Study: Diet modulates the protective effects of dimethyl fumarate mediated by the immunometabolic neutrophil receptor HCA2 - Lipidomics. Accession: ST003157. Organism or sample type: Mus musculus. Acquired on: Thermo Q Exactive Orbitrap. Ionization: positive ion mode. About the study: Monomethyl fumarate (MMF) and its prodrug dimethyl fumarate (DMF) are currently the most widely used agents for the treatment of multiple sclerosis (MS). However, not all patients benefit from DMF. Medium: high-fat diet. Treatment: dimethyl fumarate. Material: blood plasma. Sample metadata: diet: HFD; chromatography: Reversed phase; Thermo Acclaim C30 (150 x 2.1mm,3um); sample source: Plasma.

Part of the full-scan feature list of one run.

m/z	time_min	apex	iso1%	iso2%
1559.125	10.33	3.5e6	-	-
1632.203	10.33	2.7e6	-	-
1229.378	10.33	1.3e6	-	-
924.570	10.39	6.9e6	52	-
1666.174	10.39	5.0e6	117	-
835.687	10.39	4.9e6	-	-
872.555	10.39	4.0e6	-	-
1640.163	10.39	3.3e6	152	-
1651.180	10.39	2.5e6	-	-
1624.159	10.39	2.3e6	117	-
1622.666	10.39	8.2e5	-	-
833.653	10.45	8.1e6	-	-
629.550	10.45	7.2e6	-	-
1223.867	10.45	4.2e6	-	-
1565.203	10.45	4.1e6	-	-
1590.653	10.45	2.3e6	-	-
1507.161	10.45	2.0e6	-	-
2006.946	10.45	1.3e6	-	-
1636.152	10.45	1.2e6	-	-
2009.956	10.45	1.1e6	-	-
1212.370	10.45	9.9e5	-	-
2007.446	10.45	8.8e5	170	-
1616.160	10.52	9.9e6	112	-
843.583	10.52	7.6e6	61	-
1560.124	10.52	3.2e6	-	-
1526.150	10.52	3.2e6	87	108
1186.861	10.52	2.8e6	-	-
1662.160	10.52	1.5e6	-	-
1504.168	10.57	9.3e6	82	-
1586.133	10.57	6.7e6	93	51
1530.176	10.57	5.6e6	-	-
1554.181	10.57	3.9e6	77	-
1579.654	10.57	3.3e6	-	-
1150.352	10.57	3.1e6	-	-
1946.934	10.57	2.8e6	-	-
2324.715	10.57	1.2e6	-	-
1532.159	10.63	1.0e7	55	-
1911.943	10.63	7.8e6	-	-
641.514	10.63	7.6e6	47	-
1921.931	10.63	6.8e6	-	-
1531.157	10.63	5.7e6	-	-
1423.072	10.63	4.0e6	89	-
623.502	10.63	3.6e6	-	-
798.544	10.63	3.2e6	-	-
1610.127	10.63	3.1e6	117	-
2339.730	10.63	3.0e6	-	-
1428.854	10.63	2.6e6	110	-
2326.725	10.63	2.6e6	-	-
2346.712	10.63	2.2e6	76	-
1957.429	10.69	3.2e6	51	99
1955.924	10.69	3.0e6	154	-
772.076	10.69	2.8e6	-	-
1957.932	10.69	2.1e6	-	-
1581.665	10.75	4.4e6	113	-
2352.736	10.75	4.2e6	-	-
780.590	10.75	2.2e6	-	-
2402.760	10.81	5.4e6	-	-
1480.888	10.81	4.2e6	-	-
757.625	10.86	7.8e6	50	-
2418.792	10.86	7.6e6	-	-
2013.994	10.86	6.1e6	-	-
1604.203	10.86	6.0e6	-	-
603.535	10.86	5.9e6	42	-
1612.150	10.86	4.9e6	93	56
792.558	10.86	4.8e6	-	-
2846.574	10.86	4.6e6	75	-
2419.278	10.86	4.6e6	-	-
793.557	10.86	4.1e6	-	-
2847.083	10.86	3.7e6	-	-
1602.142	10.86	3.7e6	136	-
2834.582	10.86	3.0e6	239	-
405.042	10.86	3.0e6	-	-
2822.568	10.86	3.0e6	-	-
405.293	10.86	2.8e6	-	-
2849.085	10.86	2.4e6	-	-
2444.772	10.86	2.3e6	109	-
2423.778	10.86	1.9e6	-	-
2836.088	10.91	6.4e6	-	-
2433.788	10.91	4.6e6	-	-
1622.422	10.91	3.2e6	-	-
821.589	10.91	2.9e6	-	-
2439.781	10.91	2.9e6	-	-
2449.764	10.91	2.3e6	183	-
2035.977	10.97	8.7e6	184	-
1226.387	10.97	5.8e6	144	-
2858.069	10.97	5.5e6	62	-
2857.565	10.97	5.3e6	89	-
2039.490	10.97	2.8e6	-	-
1630.673	10.97	2.4e6	-	-
272.527	10.97	1.7e6	-	-
272.638	10.97	1.5e6	-	-
272.583	10.97	1.3e6	-	-
2411.772	10.97	1.2e6	-	-
2046.974	11.02	9.9e6	-	-
1237.379	11.02	9.0e6	-	-
796.618	11.02	5.8e6	53	-
1999.970	11.08	1.1e7	133	-
2001.986	11.08	8.5e6	-	-
2403.771	11.08	8.5e6	204	-
1608.186	11.08	6.8e6	-	-
